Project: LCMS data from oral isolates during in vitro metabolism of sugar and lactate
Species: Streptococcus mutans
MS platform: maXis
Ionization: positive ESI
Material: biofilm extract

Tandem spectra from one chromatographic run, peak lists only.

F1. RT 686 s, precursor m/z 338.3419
116.0527 <332>
117.0534 <48>
125.0433 <40>
141.1468 <41>
172.1154 <999>
173.1191 <111>
174.1085 <74>
177.0011 <54>
280.0568 <43>
297.2278 <43>
303.1343 <51>
313.1040 <48>
313.9533 <46>
336.2443 <47>

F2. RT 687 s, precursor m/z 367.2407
189.1603 <105>
199.1452 <83>
240.0622 <89>
301.1487 <86>
306.0129 <91>
325.1128 <102>
327.2291 <85>
329.2562 <76>
336.2298 <83>
337.1976 <76>
343.2434 <85>
346.0772 <79>
365.1367 <197>
367.2397 <999>

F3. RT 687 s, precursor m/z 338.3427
116.0530 <213>
121.1003 <87>
163.1497 <104>
172.1156 <999>
173.1178 <194>
174.1322 <92>
184.8873 <83>
203.1759 <92>
227.8355 <105>
265.1211 <85>
280.8934 <94>
297.3342 <142>
303.3076 <135>
321.7341 <78>

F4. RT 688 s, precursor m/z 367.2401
159.1128 <42>
172.1166 <84>
197.0584 <37>
199.9661 <51>
235.9817 <38>
253.9641 <35>
278.2480 <43>
323.2172 <37>
342.2375 <39>
346.0735 <36>
355.1660 <37>
365.1379 <169>
365.1974 <39>
367.2386 <999>

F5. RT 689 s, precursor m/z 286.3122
117.0674 <90>
119.0829 <119>
124.1237 <70>
158.9045 <115>
163.1497 <80>
200.8705 <94>
204.8872 <79>
209.8969 <77>
215.0693 <87>
225.1100 <85>
245.0835 <77>
245.1427 <115>
265.9058 <75>
286.3089 <999>

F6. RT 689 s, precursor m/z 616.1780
173.0859 <143>
389.1579 <153>
393.9584 <148>
411.9465 <140>
450.8500 <143>
477.9347 <148>
498.1556 <176>
513.1945 <145>
542.2362 <168>
557.1625 <675>
558.1586 <387>
601.2820 <186>
614.1812 <191>
616.1743 <999>

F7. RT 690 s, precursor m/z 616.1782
229.1381 <118>
361.0883 <116>
375.1142 <140>
526.8867 <127>
530.9373 <161>
554.0524 <118>
557.0781 <118>
557.1603 <271>
558.1685 <210>
563.8154 <125>
583.3951 <122>
599.2050 <120>
614.1851 <234>
616.1786 <999>

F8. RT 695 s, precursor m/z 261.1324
136.0814 <98>
150.0479 <108>
162.1017 <177>
180.9524 <116>
194.9327 <92>
203.1392 <72>
207.8751 <99>
208.0703 <94>
216.9679 <137>
248.1246 <49>
258.7440 <92>
259.0866 <157>
261.1321 <999>

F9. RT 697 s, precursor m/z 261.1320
131.0013 <47>
134.9993 <49>
136.0837 <63>
150.1283 <55>
185.1176 <63>
197.9648 <69>
203.1364 <62>
204.1417 <65>
221.0394 <58>
222.1816 <55>
240.1519 <56>
241.1336 <50>
259.0906 <61>
261.1293 <999>

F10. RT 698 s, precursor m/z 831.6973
184.0739 <999>
185.0770 <100>
186.0774 <102>
289.0370 <123>
359.2436 <107>
491.1737 <100>
501.1968 <104>
507.2162 <90>
553.4625 <146>
612.5984 <112>
652.6057 <158>
766.1398 <90>
789.7526 <102>
831.6922 <121>

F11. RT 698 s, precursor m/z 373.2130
105.0725 <72>
135.1149 <83>
148.9576 <75>
199.0638 <75>
247.9740 <78>
339.9991 <101>
343.8705 <83>
363.0595 <81>
367.1932 <81>
370.2274 <84>
370.3499 <80>
371.1201 <72>
371.2852 <72>
373.2101 <999>

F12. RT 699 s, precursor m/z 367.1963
109.1006 <190>
131.0871 <119>
167.0854 <116>
184.0694 <106>
184.1062 <106>
207.0294 <101>
219.2073 <106>
257.2259 <100>
265.1017 <113>
301.2123 <101>
303.6891 <110>
345.7442 <139>
365.1382 <139>
367.1939 <999>

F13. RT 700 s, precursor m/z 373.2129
122.1054 <103>
148.1184 <99>
162.1371 <117>
202.1617 <103>
248.9182 <121>
311.9501 <101>
314.3449 <93>
330.9919 <135>
331.9557 <135>
333.1461 <97>
337.9984 <144>
371.2428 <109>
371.3517 <127>
373.2129 <999>

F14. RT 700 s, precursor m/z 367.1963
99.0257 <156>
105.0018 <153>
109.0985 <168>
111.1179 <156>
161.1301 <235>
163.1523 <156>
192.1804 <163>
243.2116 <156>
296.2885 <166>
309.2075 <146>
309.2354 <153>
365.0644 <146>
365.1353 <462>
367.1927 <999>

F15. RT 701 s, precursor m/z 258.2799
116.0275 <523>
136.0673 <345>
145.9706 <476>
214.9206 <559>
245.0555 <654>
245.0929 <785>
245.1459 <523>
251.9068 <274>
258.2780 <999>

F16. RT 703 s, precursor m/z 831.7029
135.0016 <199>
184.0734 <999>
301.1143 <136>
335.2636 <162>
359.0313 <134>
510.9655 <134>
614.2544 <136>
616.1895 <139>
619.7168 <141>
650.5861 <171>
700.6826 <127>
776.6041 <194>
828.7397 <153>
829.7101 <185>

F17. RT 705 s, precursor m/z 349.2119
145.0991 <80>
179.9898 <59>
264.2728 <70>
267.9088 <65>
272.1273 <72>
292.2635 <58>
303.6812 <59>
306.2714 <55>
309.2189 <221>
310.2242 <140>
311.2265 <85>
325.2206 <65>
347.2070 <57>
349.2099 <999>

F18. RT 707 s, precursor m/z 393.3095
135.0016 <45>
166.0581 <43>
207.9239 <35>
226.2117 <184>
264.2729 <86>
264.9787 <51>
282.2832 <38>
344.1956 <37>
349.0010 <51>
353.2673 <39>
373.7666 <50>
376.2949 <35>
391.3109 <45>
393.3081 <999>

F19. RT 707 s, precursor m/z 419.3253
136.9277 <113>
184.0724 <126>
235.1969 <109>
252.0018 <119>
254.2403 <126>
291.0605 <126>
332.2206 <104>
332.9429 <121>
349.2121 <660>
350.2141 <239>
375.9167 <151>
376.1019 <115>
376.9631 <141>
419.3219 <999>

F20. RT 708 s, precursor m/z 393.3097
173.0782 <70>
184.0740 <71>
227.2203 <53>
264.2697 <76>
282.2873 <71>
333.9459 <59>
339.1522 <58>
349.0532 <64>
349.9684 <67>
351.2320 <71>
365.8637 <64>
390.3370 <71>
391.3009 <59>
393.3094 <999>

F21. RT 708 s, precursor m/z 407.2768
135.0022 <114>
184.0724 <427>
264.2716 <151>
282.1760 <122>
295.1548 <149>
327.2085 <104>
343.1847 <199>
343.2216 <108>
354.3155 <108>
369.2200 <108>
377.8640 <120>
382.9605 <166>
405.3171 <116>
407.2741 <999>

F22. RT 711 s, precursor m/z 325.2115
180.1447 <78>
191.1472 <70>
198.1579 <77>
207.0494 <88>
215.1044 <81>
234.2302 <92>
264.2307 <61>
286.7473 <60>
299.1833 <61>
303.2210 <69>
304.2199 <100>
309.0955 <78>
323.2710 <64>
325.2088 <999>

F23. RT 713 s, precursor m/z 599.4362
265.2535 <241>
286.3117 <514>
287.3158 <199>
297.2766 <259>
303.2323 <125>
315.3055 <123>
317.2372 <135>
317.7415 <265>
318.2596 <183>
319.1915 <607>
320.1982 <239>
337.2063 <999>
338.2010 <165>
355.2174 <167>

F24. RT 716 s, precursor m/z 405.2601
146.0404 <45>
172.1164 <102>
173.1145 <45>
184.0738 <58>
187.1458 <49>
228.9093 <44>
265.2474 <58>
279.0687 <57>
316.2569 <55>
319.1906 <67>
337.2715 <999>
338.2711 <217>
383.2914 <58>
403.2521 <52>

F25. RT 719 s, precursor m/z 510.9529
186.1941 <88>
310.3073 <88>
328.3208 <208>
336.2547 <126>
347.2946 <309>
347.7936 <372>
354.2721 <103>
356.3000 <194>
366.2657 <295>
367.2722 <146>
369.2085 <261>
372.2690 <95>
384.2695 <114>
510.9498 <999>

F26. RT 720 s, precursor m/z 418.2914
170.1088 <41>
191.1060 <57>
222.9862 <57>
307.2231 <49>
328.3253 <42>
350.3028 <999>
351.3056 <137>
370.2070 <64>
378.2409 <61>
379.2423 <51>
391.3204 <51>
394.3103 <54>
415.8946 <52>
416.4264 <49>

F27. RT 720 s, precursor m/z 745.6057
123.0794 <63>
138.0502 <65>
184.0740 <171>
255.9122 <63>
271.1434 <74>
326.2227 <66>
350.3037 <999>
351.2995 <166>
371.2161 <67>
417.2805 <117>
418.2832 <161>
422.0824 <68>
677.6231 <99>
743.0156 <63>

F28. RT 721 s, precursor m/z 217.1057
128.9841 <62>
165.0005 <49>
174.1244 <65>
176.9748 <51>
194.1564 <89>
217.1050 <999>

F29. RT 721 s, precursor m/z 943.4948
200.9525 <56>
220.9345 <59>
545.1508 <51>
614.1827 <182>
615.1784 <92>
616.1767 <999>
617.1780 <367>
617.2449 <50>
618.1804 <180>
618.5186 <58>
619.1740 <60>
849.8936 <53>
869.5818 <51>
943.4837 <51>

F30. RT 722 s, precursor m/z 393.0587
116.0538 <153>
117.0577 <35>
128.1414 <30>
172.1155 <999>
173.1192 <94>
174.1101 <51>
188.9695 <40>
204.0868 <181>
227.0753 <30>
350.2996 <94>
351.3117 <45>
393.0554 <558>

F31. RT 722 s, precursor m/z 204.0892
114.0382 <203>
116.0555 <102>
118.0709 <85>
128.1423 <143>
130.0690 <205>
142.9971 <95>
148.0258 <133>
149.0232 <100>
159.9676 <99>
162.0482 <89>
188.1435 <93>
189.1521 <97>
193.1418 <128>
204.0873 <999>

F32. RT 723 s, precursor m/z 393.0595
116.0534 <244>
172.1150 <999>
173.1173 <80>
174.1098 <38>
188.9698 <83>
204.0866 <108>
393.0541 <683>

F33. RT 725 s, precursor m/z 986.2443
135.0108 <98>
278.9656 <98>
457.4494 <90>
528.7339 <97>
558.1638 <120>
605.3787 <85>
615.1962 <97>
616.1738 <999>
617.1800 <344>
618.1735 <162>
662.4258 <92>
703.2609 <85>
845.8195 <84>
984.1303 <128>

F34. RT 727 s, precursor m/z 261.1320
147.1174 <56>
172.1160 <72>
179.9952 <73>
203.1298 <69>
203.1619 <66>
215.9740 <78>
219.1396 <63>
222.1876 <62>
224.1349 <78>
226.8334 <66>
245.1523 <89>
248.1152 <73>
259.2885 <79>
261.1326 <999>

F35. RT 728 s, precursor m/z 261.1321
146.0862 <65>
153.9022 <102>
161.1353 <52>
221.1447 <58>
222.1817 <77>
245.1212 <62>
258.7344 <40>
258.7729 <37>
259.2341 <57>
261.1312 <999>

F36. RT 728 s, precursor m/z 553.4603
116.0555 <64>
172.1187 <72>
181.1640 <60>
185.0716 <71>
301.9059 <69>
309.0083 <65>
313.2066 <93>
321.1921 <67>
445.2773 <68>
492.1006 <62>
495.3109 <63>
509.2219 <73>
550.6303 <66>
553.4556 <999>

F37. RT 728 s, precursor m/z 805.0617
116.0516 <157>
172.1147 <639>
184.0735 <999>
263.1839 <132>
316.1898 <118>
429.3383 <115>
432.9973 <357>
434.0017 <206>
434.9933 <445>
435.9953 <175>
436.9791 <150>
441.1239 <191>
801.6798 <120>
802.6774 <298>

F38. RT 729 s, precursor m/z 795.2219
116.0529 <287>
124.9957 <222>
172.1160 <999>
184.0751 <856>
432.9968 <894>
434.0034 <289>
434.9930 <744>
439.1291 <229>
471.0993 <296>
475.1004 <179>
628.2408 <237>
629.2380 <202>
791.6450 <231>
795.2303 <352>

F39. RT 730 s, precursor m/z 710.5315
116.0487 <106>
135.0017 <98>
143.1043 <108>
172.1166 <534>
173.1138 <99>
270.9829 <111>
276.9219 <126>
278.9491 <98>
383.2159 <999>
393.1257 <118>
393.1533 <106>
566.5606 <135>
574.8754 <101>
662.6414 <113>

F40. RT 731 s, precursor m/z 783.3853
116.0490 <77>
135.0016 <89>
146.9836 <145>
156.1397 <128>
172.1163 <150>
184.0737 <999>
270.9856 <76>
316.9260 <67>
352.1068 <71>
383.2211 <63>
423.1561 <137>
424.1555 <65>
457.3173 <63>
783.3803 <99>

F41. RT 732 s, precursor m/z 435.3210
116.0512 <128>
157.0941 <111>
163.1498 <181>
172.1134 <270>
195.9872 <125>
213.9764 <118>
288.9253 <133>
345.2264 <118>
353.1737 <123>
369.2440 <150>
397.2204 <140>
411.3210 <121>
433.3085 <145>
435.3165 <999>

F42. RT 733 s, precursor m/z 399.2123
128.1425 <18>
143.0853 <17>
161.0890 <16>
172.1239 <17>
179.1313 <16>
223.1172 <16>
243.0737 <28>
264.2710 <21>
311.2949 <27>
328.9641 <17>
347.8385 <19>
368.0063 <35>
397.3951 <16>
399.2110 <999>

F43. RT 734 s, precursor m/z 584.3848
174.9475 <126>
244.9769 <196>
282.2773 <999>
283.2801 <264>
300.2904 <332>
301.2968 <238>
353.2188 <152>
447.8932 <116>
564.5320 <534>
565.5319 <182>
566.5427 <206>
582.3388 <114>
582.5407 <438>
584.3828 <441>

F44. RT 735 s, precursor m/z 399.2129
150.0921 <16>
152.0683 <24>
156.1390 <29>
203.1590 <16>
210.0990 <15>
225.0356 <16>
244.0784 <15>
247.0129 <15>
347.1334 <16>
356.1308 <16>
368.1394 <16>
368.9955 <16>
378.1502 <16>
399.2110 <999>

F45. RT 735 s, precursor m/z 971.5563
315.1890 <129>
332.9428 <134>
335.2548 <999>
336.1425 <138>
336.2614 <274>
337.0985 <249>
337.2665 <520>
434.8069 <136>
522.6038 <129>
585.8015 <141>
601.5119 <134>
659.2865 <216>
660.2928 <134>
661.3151 <143>

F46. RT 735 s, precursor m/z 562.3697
135.0013 <164>
155.0102 <190>
257.2622 <318>
258.2544 <164>
282.2778 <170>
288.9152 <220>
309.9955 <166>
517.1021 <184>
518.4063 <152>
551.9047 <175>
559.4153 <280>
559.4617 <170>
560.4232 <511>
562.3687 <999>

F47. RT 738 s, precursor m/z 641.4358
173.0782 <62>
264.2601 <39>
265.2704 <47>
332.9467 <48>
334.2007 <42>
350.2910 <47>
365.1903 <42>
526.6269 <46>
571.8258 <41>
584.3720 <41>
637.9174 <39>
638.0430 <39>
638.4100 <41>
641.4333 <999>

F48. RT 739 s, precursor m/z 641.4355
122.1077 <44>
265.8607 <38>
294.9337 <39>
311.2829 <44>
339.9370 <42>
352.8896 <35>
394.1010 <34>
438.9084 <45>
455.3196 <35>
559.4108 <39>
598.5578 <37>
633.4714 <37>
639.4030 <55>
641.4323 <999>

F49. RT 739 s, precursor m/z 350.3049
133.1053 <141>
135.1150 <166>
162.1372 <139>
179.1392 <139>
184.0739 <124>
194.1555 <149>
207.1756 <177>
209.1798 <139>
249.1874 <164>
297.2041 <131>
312.7453 <154>
333.2797 <280>
334.2817 <184>
350.3032 <999>

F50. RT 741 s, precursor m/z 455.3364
114.9518 <126>
140.1438 <242>
174.0114 <112>
209.1250 <136>
234.0348 <236>
238.1697 <122>
412.1356 <230>
413.1571 <122>
414.1389 <126>
452.5245 <250>
453.3130 <118>
453.4276 <228>
453.7792 <126>
455.3356 <999>

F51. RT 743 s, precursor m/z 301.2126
96.0929 <145>
138.1366 <164>
150.1380 <125>
155.1440 <164>
173.1147 <147>
189.0919 <111>
240.2405 <179>
257.2382 <109>
258.2531 <118>
258.3118 <154>
259.2563 <150>
283.1595 <128>
298.1997 <106>
301.2119 <999>

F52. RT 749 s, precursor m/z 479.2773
107.0463 <98>
128.9616 <100>
168.9196 <98>
170.1012 <109>
172.1148 <143>
300.9212 <110>
439.1363 <701>
439.3591 <119>
441.1343 <274>
442.2672 <105>
449.6809 <100>
477.3326 <315>
477.4216 <131>
479.2747 <999>

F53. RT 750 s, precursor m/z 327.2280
107.0856 <74>
113.1286 <68>
138.1371 <59>
140.1159 <59>
142.1682 <84>
155.1742 <69>
209.1890 <67>
248.2464 <120>
256.0625 <74>
266.2539 <117>
284.2980 <97>
286.3305 <73>
325.2071 <74>
327.2279 <999>

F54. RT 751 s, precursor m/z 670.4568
150.1279 <54>
243.1285 <59>
294.9447 <65>
364.3131 <58>
372.3031 <66>
380.2633 <73>
385.2565 <67>
464.2094 <56>
466.1281 <55>
604.5276 <110>
605.3796 <63>
654.1508 <55>
668.4446 <70>
670.4553 <999>

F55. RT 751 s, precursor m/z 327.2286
108.0891 <37>
136.1215 <66>
143.1598 <44>
170.2083 <47>
196.1796 <43>
199.1729 <45>
247.2496 <39>
248.2469 <63>
266.2587 <155>
284.2847 <44>
286.3061 <63>
312.2331 <47>
325.1612 <38>
327.2285 <999>

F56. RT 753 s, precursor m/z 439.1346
116.0515 <408>
119.0860 <161>
135.0049 <184>
172.1180 <697>
173.1201 <166>
190.9615 <159>
204.0758 <189>
310.3100 <999>
335.1712 <179>
399.1938 <179>
419.3218 <166>
437.2367 <179>
437.3214 <211>
439.1384 <818>

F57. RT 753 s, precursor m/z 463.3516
149.1312 <132>
153.1067 <148>
155.0484 <170>
172.1200 <219>
181.0874 <123>
310.3127 <145>
321.2227 <125>
327.2368 <194>
343.1537 <112>
399.1942 <127>
421.3456 <127>
425.2970 <116>
461.2822 <110>
463.3522 <999>

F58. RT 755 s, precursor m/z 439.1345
116.0546 <266>
117.0533 <122>
145.0211 <126>
172.1168 <999>
173.1196 <302>
184.0779 <107>
212.2406 <120>
310.3149 <298>
354.2468 <120>
399.1946 <767>
400.1904 <131>
436.3636 <171>
437.3975 <174>
439.1325 <146>

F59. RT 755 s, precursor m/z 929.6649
116.0534 <157>
118.9427 <50>
135.0072 <54>
158.9736 <54>
172.1171 <772>
173.1186 <138>
327.2228 <53>
399.1956 <999>
400.1985 <216>
401.1915 <277>
442.9903 <49>
553.4591 <134>
554.4698 <96>
725.5578 <50>

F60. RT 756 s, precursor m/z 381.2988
105.0732 <32>
116.0541 <31>
151.1479 <31>
172.1185 <51>
173.0898 <26>
173.1264 <44>
183.9995 <33>
196.1055 <28>
239.1306 <25>
292.3132 <25>
310.3306 <29>
367.2110 <26>
379.3333 <25>
381.2996 <999>
